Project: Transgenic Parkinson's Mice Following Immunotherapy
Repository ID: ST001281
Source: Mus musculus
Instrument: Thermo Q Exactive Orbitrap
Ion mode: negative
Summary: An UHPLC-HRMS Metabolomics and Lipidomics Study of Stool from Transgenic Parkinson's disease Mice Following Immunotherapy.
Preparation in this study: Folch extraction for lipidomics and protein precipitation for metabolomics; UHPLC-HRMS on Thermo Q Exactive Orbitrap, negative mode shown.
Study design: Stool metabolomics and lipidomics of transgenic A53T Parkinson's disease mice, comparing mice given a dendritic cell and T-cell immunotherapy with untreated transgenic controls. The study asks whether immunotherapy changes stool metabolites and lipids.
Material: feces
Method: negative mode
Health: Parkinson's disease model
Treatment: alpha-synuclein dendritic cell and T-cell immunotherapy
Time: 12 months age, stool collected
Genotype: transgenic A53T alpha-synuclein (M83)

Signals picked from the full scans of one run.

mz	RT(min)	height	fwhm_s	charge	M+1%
526.870	4.19	2.9e4	26	-	-
385.010	4.19	2.3e4	4	-	-
241.914	4.19	1.9e4	27	-	-
248.919	4.19	3.4e4	3	-	-
319.873	4.20	1.6e4	26	-	-
395.336	4.20	1.5e4	7	-	-
248.989	4.21	2.0e4	2	-	-
871.821	4.21	1.6e4	9	-	-
384.991	4.21	1.4e4	2	-	-
356.105	4.21	3.7e4	2	-	-
384.887	4.21	1.4e4	4	-	-
596.892	4.23	2.1e4	25	-	-
212.902	4.24	1.7e4	9	-	-
384.859	4.25	2.6e4	7	-	-
656.943	4.25	1.7e4	3	-	-
494.160	4.25	4.6e4	9	1	29
1092.739	4.25	1.5e4	19	-	-
386.822	4.25	1.4e4	28	-	-
381.174	4.26	2.6e4	8	-	-
630.134	4.26	2.1e4	7	-	-
528.871	4.26	1.8e4	31	-	-
282.252	4.27	1.8e4	7	-	-
248.915	4.27	2.5e4	5	-	-
248.994	4.28	3.5e4	4	-	-
385.001	4.28	2.3e4	7	-	-
249.007	4.29	2.0e4	5	-	-
248.930	4.29	2.0e4	6	-	-
248.985	4.29	1.9e4	11	-	-
384.878	4.29	1.6e4	4	-	-
384.983	4.29	1.5e4	11	-	-
1112.736	4.30	1.6e4	31	-	-
249.000	4.31	5.9e4	5	-	-
385.013	4.31	4.1e4	3	-	-
520.799	4.31	3.9e4	9	-	-
982.776	4.31	1.7e4	138	-	-
248.923	4.32	4.1e4	9	-	-
384.865	4.32	3.0e4	2	-	-
697.205	4.33	2.0e4	8	-	-
941.764	4.33	1.5e4	6	-	-
248.918	4.34	4.9e4	7	-	-
1116.752	4.34	2.9e4	34	-	-
377.273	4.34	1.9e4	23	-	-
502.965	4.34	1.4e4	24	-	-
589.826	4.36	1.5e4	42	-	-
599.872	4.36	2.6e4	3	-	-
662.848	4.36	2.5e4	25	-	-
327.921	4.36	1.9e4	4	-	-
1007.797	4.36	1.4e4	2	-	-
384.851	4.40	2.9e4	3	-	-
931.777	4.40	2.0e4	22	-	-
277.821	4.40	1.8e4	25	-	-
248.924	4.40	2.3e4	2	-	-
670.861	4.41	1.7e4	102	-	-
1230.739	4.42	5.7e4	211	1	26
956.765	4.42	2.9e4	17	-	-
840.787	4.43	1.6e4	15	-	-
942.814	4.44	3.0e4	76	-	-
664.819	4.44	2.5e4	11	-	-
890.801	4.44	1.8e4	12	-	-
932.776	4.44	1.8e4	73	-	-
884.786	4.44	1.7e4	13	-	-
420.905	4.44	1.5e4	36	-	-
586.903	4.44	1.4e4	15	-	-
940.792	4.44	5.4e4	60	-	-
806.807	4.44	4.3e4	15	-	-
934.774	4.44	4.2e4	15	-	-
920.822	4.44	2.5e4	14	-	-
248.989	4.44	2.4e4	13	-	-
1210.744	4.44	2.2e4	147	-	-
378.893	4.44	1.8e4	45	-	-
1017.895	4.44	1.6e4	25	-	-
249.003	4.45	6.3e4	5	-	-
385.017	4.45	4.8e4	8	-	-
248.993	4.45	3.3e4	13	-	-
521.039	4.45	2.7e4	3	-	-
384.997	4.45	2.6e4	9	-	-
1502.691	4.45	2.0e4	40	-	-
650.823	4.45	1.5e4	7	-	-
712.839	4.46	4.9e4	11	-	-
384.872	4.46	2.6e4	5	-	-
349.957	4.46	1.4e4	8	-	-
249.016	4.46	2.1e4	13	-	-
738.900	4.46	1.6e4	17	-	-
656.776	4.46	1.5e4	99	-	-
848.814	4.47	4.5e4	18	-	-
736.903	4.47	2.0e4	13	-	-
600.853	4.48	6.5e4	10	-	-
730.812	4.48	5.3e4	11	-	-
248.943	4.48	5.2e4	34	-	-
426.172	4.48	4.8e4	9	-	-
576.864	4.48	3.6e4	11	-	-
508.327	4.48	2.4e4	8	-	-
1103.037	4.48	2.3e4	9	-	-
1002.763	4.48	2.2e4	11	-	-
1346.718	4.48	1.8e4	15	-	-
846.800	4.48	1.7e4	42	-	-
538.882	4.48	1.7e4	6	-	-
445.876	4.48	1.6e4	20	-	-
838.851	4.48	1.5e4	18	-	-
734.907	4.48	1.4e4	12	-	-
1466.719	4.48	5.7e4	17	1	29
990.806	4.48	5.2e4	10	-	-
1602.694	4.48	2.3e4	13	-	-
996.821	4.48	2.3e4	6	-	-
248.935	4.48	2.2e4	9	-	-
607.846	4.48	2.0e4	15	-	-
1236.754	4.48	1.6e4	10	-	-
1738.668	4.48	1.5e4	10	-	-
659.893	4.48	1.5e4	11	-	-
766.110	4.48	1.5e4	7	-	-
646.855	4.48	1.4e4	33	-	-
248.981	4.49	3.5e4	19	-	-
930.840	4.49	3.4e4	8	-	-
837.103	4.49	2.7e4	7	-	-
520.974	4.49	2.0e4	14	-	-
967.063	4.49	1.8e4	9	-	-
1352.734	4.49	1.8e4	5	-	-
537.884	4.49	1.6e4	13	-	-
656.811	4.49	1.6e4	11	-	-
872.804	4.49	1.4e4	7	-	-
1472.734	4.50	5.1e4	7	1	29
630.134	4.50	4.8e4	10	1	39
1074.767	4.50	4.0e4	132	-	-
1080.784	4.50	3.7e4	6	-	-
598.851	4.50	3.5e4	17	-	-
1608.707	4.50	2.8e4	5	-	-
984.790	4.50	2.8e4	35	-	-
1126.781	4.50	2.7e4	10	-	-
1132.798	4.50	2.0e4	5	-	-
792.785	4.50	1.5e4	6	-	-
1195.771	4.50	4.9e4	59	-	-
249.006	4.50	4.5e4	2	-	-
866.788	4.50	2.8e4	12	-	-
1216.761	4.50	2.2e4	9	-	-
292.164	4.50	2.1e4	397	-	-
842.099	4.50	1.9e4	7	-	-
520.846	4.50	1.7e4	12	-	-
839.100	4.50	1.4e4	4	-	-
508.875	4.50	1.4e4	3	-	-
521.007	4.50	1.4e4	5	-	-
736.827	4.51	3.0e4	10	-	-
926.807	4.51	2.1e4	20	-	-
478.165	4.51	2.1e4	9	-	-
594.836	4.51	2.0e4	12	-	-
1262.756	4.51	1.9e4	7	-	-
792.800	4.51	1.9e4	4	-	-
427.174	4.51	1.6e4	7	-	-
249.065	4.51	1.4e4	16	-	-
924.823	4.52	4.4e4	202	-	-
877.838	4.52	2.3e4	9	-	-
871.821	4.52	1.6e4	18	-	-
606.849	4.52	1.5e4	8	-	-
248.420	4.52	1.5e4	4	-	-
380.914	4.52	1.4e4	9	-	-
495.162	4.52	2.6e4	11	-	-
796.800	4.52	1.9e4	35	-	-
517.149	4.52	1.4e4	9	-	-
248.939	4.53	3.3e4	12	-	-
521.037	4.53	3.0e4	3	-	-
384.894	4.53	2.4e4	12	-	-
870.805	4.53	1.5e4	8	-	-
790.835	4.54	5.4e4	166	-	-
384.866	4.54	3.4e4	7	-	-
248.985	4.54	3.2e4	5	-	-
384.983	4.54	2.4e4	11	-	-
660.824	4.54	1.9e4	47	-	-
520.985	4.54	1.4e4	4	-	-
784.847	4.54	3.9e4	11	1	32
514.933	4.54	2.7e4	207	-	-
656.943	4.54	2.7e4	11	-	-
387.942	4.54	1.9e4	19	-	-
648.845	4.54	1.7e4	10	-	-
1196.772	4.54	1.7e4	102	-	-
464.878	4.54	1.4e4	58	-	-
938.793	4.55	6.5e4	161	-	-
602.849	4.55	2.8e4	11	-	-
782.830	4.55	2.0e4	18	-	-
748.811	4.55	1.6e4	13	-	-
655.865	4.55	1.5e4	12	-	-
683.843	4.55	1.4e4	21	-	-
662.822	4.56	6.1e4	12	-	-
917.804	4.56	5.0e4	187	-	-
1231.741	4.56	1.5e4	20	-	-
835.775	4.56	1.4e4	13	-	-
1225.724	4.56	1.4e4	8	-	-
1366.714	4.57	3.3e4	118	-	-
514.853	4.57	2.7e4	6	-	-
819.795	4.57	1.4e4	16	-	-
840.786	4.57	1.4e4	15	-	-
414.305	4.57	1.6e4	6	-	-
248.907	4.58	2.5e4	2	-	-
1089.751	4.58	2.3e4	6	1	77
1017.895	4.58	2.1e4	8	-	-
972.741	4.58	2.0e4	16	-	-
212.920	4.58	1.4e4	24	-	-
805.790	4.58	1.4e4	9	-	-
248.921	4.59	4.7e4	1	-	-
601.280	4.59	4.6e4	7	1	38
737.255	4.59	2.6e4	7	-	-
806.839	4.59	2.5e4	83	-	-
974.762	4.59	2.2e4	24	-	-
795.801	4.59	2.2e4	13	-	-
1068.749	4.59	1.4e4	3	-	-
1073.769	4.59	2.3e4	47	-	-
815.798	4.59	1.6e4	66	-	-
400.883	4.59	1.6e4	4	-	-
692.856	4.59	1.4e4	27	-	-
212.900	4.59	1.4e4	2	-	-
491.320	4.60	2.9e4	9	-	-
212.882	4.61	1.5e4	20	-	-
520.783	4.61	1.9e4	6	-	-
873.228	4.61	1.9e4	9	-	-
323.869	4.62	2.4e4	60	-	-
1078.790	4.63	2.8e4	34	-	-
479.926	4.63	6.9e4	53	-	-
459.844	4.63	2.4e4	62	-	-
384.872	4.63	2.0e4	5	-	-
249.012	4.63	1.4e4	2	-	-
326.896	4.64	6.2e4	63	-	-
939.763	4.64	2.3e4	27	-	-
964.805	4.64	1.9e4	96	-	-
330.862	4.64	1.9e4	53	-	-
507.875	4.65	3.2e4	53	-	-
450.928	4.65	2.9e4	42	-	-
1252.727	4.65	2.0e4	17	-	-
288.953	4.65	1.7e4	53	-	-
524.913	4.65	1.5e4	32	-	-
521.041	4.65	1.5e4	3	-	-
654.890	4.65	5.9e4	56	-	-
424.929	4.65	5.6e4	46	-	-
248.935	4.65	2.1e4	20	-	-
384.858	4.66	2.9e4	3	-	-
385.018	4.66	2.6e4	5	-	-
248.921	4.67	3.9e4	5	-	-
871.821	4.67	2.1e4	2	-	-
250.847	4.67	1.9e4	63	-	-
226.969	4.67	1.7e4	7	-	-
212.921	4.67	1.6e4	35	-	-
327.921	4.67	1.6e4	7	-	-
238.858	4.69	1.6e4	100	-	-
383.943	4.70	2.2e4	43	-	-
546.909	4.70	2.8e4	54	-	-
900.823	4.70	1.9e4	42	-	-
248.915	4.71	2.5e4	6	-	-
384.848	4.71	1.9e4	5	-	-
248.993	4.71	1.4e4	3	-	-
384.887	4.72	1.6e4	5	-	-
300.068	4.72	2.3e4	394	-	-
476.943	4.72	1.8e4	58	-	-
397.888	4.73	3.7e4	61	-	-
589.917	4.73	2.2e4	25	-	-
248.931	4.73	2.1e4	7	-	-
319.873	4.74	1.7e4	60	-	-
363.942	4.74	4.4e4	61	-	-
596.892	4.74	1.8e4	60	-	-
844.803	4.75	4.9e4	286	-	-
461.845	4.75	2.4e4	61	-	-
248.985	4.75	1.5e4	9	-	-
405.883	4.76	1.8e4	57	-	-
422.933	4.76	1.8e4	50	-	-
328.875	4.76	1.4e4	47	-	-
424.987	4.76	5.8e4	60	-	-
290.898	4.76	1.5e4	68	-	-
875.502	4.77	2.4e4	7	1	58
493.401	4.77	2.3e4	12	-	-
355.837	4.77	1.5e4	55	-	-
838.788	4.78	2.0e4	133	-	-
1246.710	4.78	1.7e4	91	-	-
602.812	4.78	1.6e4	66	-	-
325.867	4.78	1.6e4	45	-	-
980.777	4.78	4.0e4	243	-	-
364.937	4.78	3.6e4	61	-	-
406.891	4.78	3.2e4	54	-	-
964.740	4.78	2.1e4	53	-	-
719.860	4.79	1.4e4	7	-	-
248.997	4.80	3.4e4	4	-	-
248.928	4.80	2.8e4	7	-	-
385.005	4.80	2.4e4	7	-	-
384.873	4.80	2.0e4	7	-	-
481.401	4.80	1.4e4	8	-	-
248.989	4.81	2.4e4	6	-	-
463.895	4.82	3.2e4	3	-	-
327.921	4.82	2.1e4	2	-	-
226.943	4.82	1.6e4	12	-	-
327.894	4.82	1.4e4	21	-	-
248.921	4.83	4.7e4	8	-	-
384.858	4.83	3.2e4	8	-	-
643.851	4.83	4.9e4	52	-	-
656.943	4.85	1.8e4	20	-	-
828.767	4.85	2.3e4	43	-	-
431.856	4.85	2.1e4	55	-	-
455.848	4.86	3.0e4	62	1	28
248.985	4.86	1.9e4	8	-	-
384.983	4.86	1.5e4	19	-	-
429.859	4.87	6.4e4	54	-	-
248.916	4.87	2.3e4	3	-	-
519.918	4.87	1.8e4	49	-	-
249.001	4.89	4.0e4	5	-	-
846.800	4.89	2.0e4	106	-	-
248.922	4.90	3.6e4	6	-	-
384.861	4.90	2.8e4	7	-	-
385.018	4.90	2.1e4	3	-	-
462.912	4.90	2.0e4	58	-	-
521.039	4.90	1.4e4	3	-	-
614.899	4.93	5.8e4	59	-	-
392.895	4.93	1.6e4	58	-	-
248.930	4.94	1.8e4	5	-	-
273.827	4.96	6.3e4	60	-	-
461.919	4.96	1.6e4	59	-	-
480.927	4.96	1.6e4	36	-	-
650.823	4.96	1.4e4	8	-	-
226.969	4.96	1.9e4	22	-	-
248.909	4.96	1.5e4	7	-	-
248.916	4.97	2.5e4	10	-	-
778.531	4.97	1.4e4	7	-	-
248.996	4.98	2.9e4	2	-	-
385.005	4.98	2.1e4	2	-	-
528.871	4.98	2.3e4	58	-	-
249.007	4.99	1.5e4	6	-	-
248.991	5.00	2.7e4	9	-	-
384.887	5.00	1.5e4	13	-	-
249.012	5.00	1.5e4	7	-	-
384.851	5.00	1.9e4	9	-	-
453.850	5.01	2.2e4	62	-	-
492.346	5.01	1.5e4	6	-	-
248.926	5.03	2.4e4	7	-	-
248.986	5.03	2.2e4	10	-	-
401.292	5.03	1.6e4	7	-	-
384.865	5.04	2.4e4	4	-	-
395.894	5.04	1.8e4	56	-	-
384.998	5.04	1.7e4	4	-	-
840.442	5.05	1.4e4	5	-	-
522.371	5.05	2.8e4	10	-	-
382.333	5.05	2.7e4	6	-	-
697.205	5.05	1.4e4	56	-	-
385.012	5.06	2.2e4	4	-	-
275.824	5.08	5.9e4	60	-	-
531.869	5.08	4.7e4	62	-	-
589.826	5.08	1.8e4	96	-	-
565.835	5.08	1.5e4	58	-	-
384.983	5.11	1.5e4	6	-	-
494.361	5.11	3.2e4	7	-	-
315.877	5.12	3.9e4	61	-	-
333.938	5.12	3.3e4	2	-	-
599.873	5.12	3.0e4	2	-	-
871.821	5.12	2.0e4	20	-	-
1013.812	5.12	1.5e4	2	-	-
317.875	5.12	1.5e4	60	-	-
1007.796	5.12	1.5e4	5	-	-
685.840	5.15	1.6e4	48	-	-
1017.895	5.15	1.4e4	11	-	-
588.824	5.16	4.1e4	111	-	-
210.884	5.16	1.7e4	187	-	-
798.895	5.17	2.2e4	10	-	-
726.800	5.17	2.0e4	106	-	-
248.931	5.17	1.7e4	9	-	-
327.867	5.17	1.6e4	61	-	-
514.925	5.18	1.4e4	4	-	-
1118.751	5.18	1.4e4	38	-	-
316.874	5.18	6.2e4	98	-	-
591.822	5.18	1.6e4	63	-	-
1236.754	5.19	1.4e4	32	-	-
803.825	5.20	2.0e4	68	-	-
249.002	5.20	4.0e4	3	-	-
667.845	5.20	2.6e4	75	-	-
384.866	5.20	2.4e4	5	-	-
326.187	5.20	1.7e4	255	-	-
248.910	5.21	1.6e4	15	-	-
452.849	5.22	6.1e4	66	-	-
587.827	5.22	3.6e4	64	-	-
724.799	5.22	3.0e4	99	-	-
248.993	5.22	2.4e4	7	-	-
800.892	5.22	1.9e4	16	-	-
384.999	5.22	1.7e4	7	-	-
507.417	5.23	2.6e4	8	-	-
248.931	5.23	2.1e4	5	-	-
521.029	5.24	1.6e4	5	-	-
384.878	5.24	1.5e4	5	-	-
384.856	5.24	3.2e4	3	-	-
248.919	5.25	4.5e4	4	-	-
249.000	5.25	3.4e4	6	-	-
385.011	5.25	2.6e4	13	-	-
312.173	5.25	1.8e4	188	-	-
656.776	5.25	1.4e4	81	-	-
249.004	5.26	3.4e4	5	-	-
491.320	5.26	2.6e4	6	-	-
521.038	5.26	1.7e4	5	-	-
889.517	5.27	2.6e4	6	-	-
277.821	5.27	2.1e4	51	-	-
384.983	5.27	1.8e4	6	-	-
723.802	5.29	2.4e4	65	-	-
248.935	5.29	1.9e4	6	-	-
514.925	5.29	1.4e4	8	-	-
248.924	5.29	3.4e4	6	-	-
1042.815	5.30	1.8e4	79	-	-
248.934	5.31	1.4e4	2	-	-
241.914	5.31	1.4e4	60	-	-
249.015	5.33	1.7e4	9	-	-
514.853	5.35	2.0e4	10	-	-
248.924	5.36	2.3e4	3	-	-
